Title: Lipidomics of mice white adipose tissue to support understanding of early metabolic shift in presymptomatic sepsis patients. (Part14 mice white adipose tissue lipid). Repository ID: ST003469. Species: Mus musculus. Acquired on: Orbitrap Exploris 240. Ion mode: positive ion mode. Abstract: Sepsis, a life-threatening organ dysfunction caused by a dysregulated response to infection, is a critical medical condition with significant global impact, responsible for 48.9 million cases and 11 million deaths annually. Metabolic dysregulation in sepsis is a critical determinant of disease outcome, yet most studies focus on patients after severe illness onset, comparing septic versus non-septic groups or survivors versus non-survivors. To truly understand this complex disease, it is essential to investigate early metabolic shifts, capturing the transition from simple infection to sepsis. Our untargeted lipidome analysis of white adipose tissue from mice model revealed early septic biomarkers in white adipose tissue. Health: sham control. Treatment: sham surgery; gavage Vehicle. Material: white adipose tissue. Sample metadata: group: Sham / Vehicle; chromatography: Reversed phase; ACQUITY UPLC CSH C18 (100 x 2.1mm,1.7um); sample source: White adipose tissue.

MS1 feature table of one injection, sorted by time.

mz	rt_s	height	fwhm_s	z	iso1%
1385.289	839	2.3e6	10	-	-
686.440	839	7.5e5	17	-	-
695.559	839	4.9e5	5	-	-
624.237	839	4.2e5	26	-	-
1083.376	839	2.4e6	3	1	75
1382.290	839	2.2e6	5	1	137
1082.375	839	2.0e6	3	-	-
1041.191	839	1.2e6	3	1	90
1081.361	839	1.2e6	3	-	-
1041.482	839	1.1e6	3	-	-
692.583	839	1.1e6	9	1	55
709.515	839	1.0e6	23	-	-
937.306	839	8.9e5	3	1	71
1298.233	839	8.8e5	3	-	-
964.250	839	8.5e5	3	-	-
998.289	839	8.4e5	4	1	79
936.304	839	8.2e5	3	-	-
963.252	839	7.7e5	3	-	-
1242.177	839	7.2e5	3	-	-
1265.207	839	6.4e5	3	-	-
1281.222	839	5.8e5	3	-	-
610.625	839	5.5e5	20	-	-
818.226	840	1.8e6	3	-	-
718.598	840	1.6e6	3	1	70
819.226	840	1.6e6	3	1	81
982.295	840	7.7e5	3	1	79
1279.222	840	6.4e5	3	-	-
1392.192	840	5.8e5	5	-	-
1342.336	840	5.1e5	7	1	118
1327.320	840	5.0e5	5	-	-
1064.266	840	4.2e5	3	-	-
758.222	840	3.7e5	9	-	-
394.353	840	2.4e5	5	-	-
1113.340	841	2.8e6	3	1	97
1112.338	841	2.4e6	3	-	-
1442.256	841	1.4e6	12	-	-
1323.323	841	1.4e6	7	1	103
1322.323	841	9.7e5	7	-	-
690.603	841	8.2e5	5	-	-
1284.270	841	7.7e5	5	-	-
1308.295	841	5.9e5	3	1	69
1288.270	841	5.0e5	7	-	-
1355.254	841	4.6e5	3	1	129
1448.256	841	4.2e5	4	-	-
1415.225	841	3.9e5	4	-	-
371.241	841	2.9e5	7	-	-
666.598	841	2.6e5	3	-	-
1429.236	841	2.3e5	9	1	129
722.528	841	1.7e6	25	-	-
814.678	841	7.6e5	4	1	48
1072.305	841	5.8e5	7	1	94
751.561	841	4.2e5	18	-	-
730.621	841	4.0e5	3	-	-
610.184	841	3.8e5	12	-	-
811.102	841	3.1e5	5	-	-
1159.365	841	2.8e5	5	-	-
1283.307	841	2.5e5	5	-	-
1151.320	841	2.3e5	10	-	-
966.317	842	5.2e5	5	1	79
836.661	842	3.6e5	3	-	-
468.390	842	2.8e5	12	-	-
1246.280	842	2.4e5	3	-	-
1204.240	843	2.6e6	5	1	117
1218.255	843	2.0e6	5	1	116
1140.733	843	1.7e6	3	1	68
1117.336	843	1.1e6	10	1	83
1067.645	843	6.3e5	3	1	90
647.502	843	6.2e5	4	1	51
1197.140	843	5.6e5	7	1	103
628.551	843	4.5e5	7	1	46
776.653	843	3.9e5	4	-	-
1202.224	843	3.2e5	5	-	-
591.534	843	2.9e5	3	-	-
1217.236	843	2.8e5	3	-	-
650.572	843	2.7e5	3	-	-
631.528	843	2.0e6	4	1	42
626.572	843	1.9e6	4	1	38
1208.298	843	1.2e6	4	-	-
1081.236	843	7.5e5	4	1	72
1097.216	843	7.1e5	5	1	63
1080.237	843	6.3e5	3	-	-
1095.217	843	5.9e5	4	1	94
1206.307	843	5.6e5	5	-	-
1136.345	843	5.0e5	4	-	-
1040.255	843	4.3e5	2	1	65
1203.226	843	4.3e5	3	-	-
1160.186	843	3.5e5	4	-	-
1370.364	843	3.2e5	6	-	-
949.200	843	2.9e5	3	1	78
1039.251	843	2.8e5	4	-	-
876.266	843	2.4e5	7	-	-
1103.319	844	1.4e6	5	1	86
1102.318	844	1.2e6	5	-	-
831.695	844	7.4e5	4	1	61
1161.183	844	4.4e5	3	1	89
593.598	845	1.8e6	5	1	39
666.687	845	1.7e6	5	1	51
615.580	845	4.6e5	4	-	-
652.588	845	3.1e6	4	1	45
657.543	845	2.2e6	5	1	43
673.517	845	8.5e5	5	1	54
967.226	845	7.3e5	4	1	86
966.226	845	6.9e5	4	-	-
1476.243	845	3.3e5	10	-	-
680.619	845	2.7e5	5	-	-
694.635	845	2.7e5	3	-	-
659.522	847	6.6e5	6	1	50
675.494	847	4.2e5	4	1	40
1141.210	847	4.1e5	5	-	-
654.567	848	2.0e6	5	1	40
1144.273	848	1.9e6	4	1	94
1159.289	848	1.7e6	4	1	92
1158.288	848	1.4e6	4	-	-
1250.225	848	4.7e5	5	1	111
710.627	848	4.5e5	8	1	43
1137.172	848	4.1e5	4	1	101
696.614	848	3.8e5	4	1	31
1155.183	848	3.8e5	5	1	71
224.128	848	3.0e5	14	-	-
1010.251	848	2.9e5	4	1	65
1207.300	849	2.6e6	3	1	105
1206.301	849	2.1e6	3	-	-
685.436	849	1.1e6	20	-	-
1190.311	849	1.1e6	5	1	115
1264.354	849	1.0e6	4	1	61
1193.314	849	9.3e5	5	1	55
1263.357	849	8.0e5	4	-	-
1262.357	849	6.3e5	4	-	-
983.255	849	5.7e5	6	1	80
982.252	849	4.7e5	6	-	-
634.614	849	3.8e5	3	-	-
1140.212	849	3.4e5	5	-	-
1165.282	849	2.7e5	5	1	61
1024.342	849	5.0e5	3	1	92
1052.373	849	4.5e5	3	1	105
758.606	849	3.6e5	5	1	49
1371.268	849	3.1e5	7	-	-
608.598	849	2.3e5	3	-	-
1202.227	850	3.4e5	3	1	112
1233.373	850	3.2e5	4	1	85
1358.256	850	2.8e5	10	1	55
1101.304	850	2.5e5	8	-	-
1224.309	850	1.6e6	7	1	119
1206.230	850	9.9e5	3	-	-
723.531	850	9.6e5	25	1	34
1326.321	850	7.2e5	3	-	-
803.699	850	6.1e5	4	1	59
739.553	850	5.2e5	14	-	-
678.604	850	5.2e5	3	-	-
683.558	850	3.0e5	3	-	-
740.640	850	2.9e5	5	-	-
1268.343	850	2.4e5	5	-	-
388.254	850	2.4e5	12	-	-
722.630	851	2.6e6	3	1	50
888.303	851	8.9e5	3	-	-
890.304	851	6.1e5	3	1	51
1479.243	851	3.5e5	10	-	-
766.653	852	4.4e5	5	-	-
1446.378	852	4.0e5	5	1	124
616.463	852	2.3e5	13	-	-
750.558	852	8.1e5	36	-	-
1266.348	852	6.6e5	8	1	67
1316.294	853	3.0e6	4	1	95
1335.392	853	2.5e6	4	-	-
1140.731	853	2.3e6	4	1	88
1315.293	853	1.9e6	4	-	-
1280.366	853	1.3e6	10	1	107
1067.643	853	1.1e6	4	1	103
1296.104	853	1.1e6	4	-	-
1259.331	853	9.4e5	3	-	-
777.234	853	8.0e5	3	-	-
1279.339	853	7.7e5	3	-	-
1365.436	853	5.7e5	3	-	-
324.096	853	5.4e5	3	-	-
438.379	853	5.0e5	6	-	-
1265.333	853	5.0e5	5	-	-
240.096	853	4.6e5	6	-	-
540.447	853	2.9e5	23	-	-
372.102	853	2.7e5	24	-	-
1296.202	854	2.7e6	4	1	72
1294.163	854	2.5e6	4	1	109
734.629	854	2.5e6	5	1	46
1294.566	854	2.3e6	4	1	124
1295.522	854	2.0e6	3	1	102
203.086	854	1.9e6	4	-	-
1260.323	854	1.6e6	3	1	61
359.028	854	1.5e6	3	-	-
1321.379	854	1.3e6	4	-	-
758.258	854	1.2e6	3	1	42
1296.622	854	1.1e6	4	-	-
299.062	854	1.1e6	4	-	-
355.070	854	1.0e6	3	-	-
268.978	854	8.0e5	3	-	-
656.595	854	7.6e5	3	-	-
684.203	854	6.0e5	23	-	-
285.010	854	5.7e5	3	-	-
323.836	854	5.7e5	3	-	-
636.556	854	5.7e5	7	-	-
1310.382	854	5.4e5	3	-	-
323.597	854	4.9e5	3	-	-
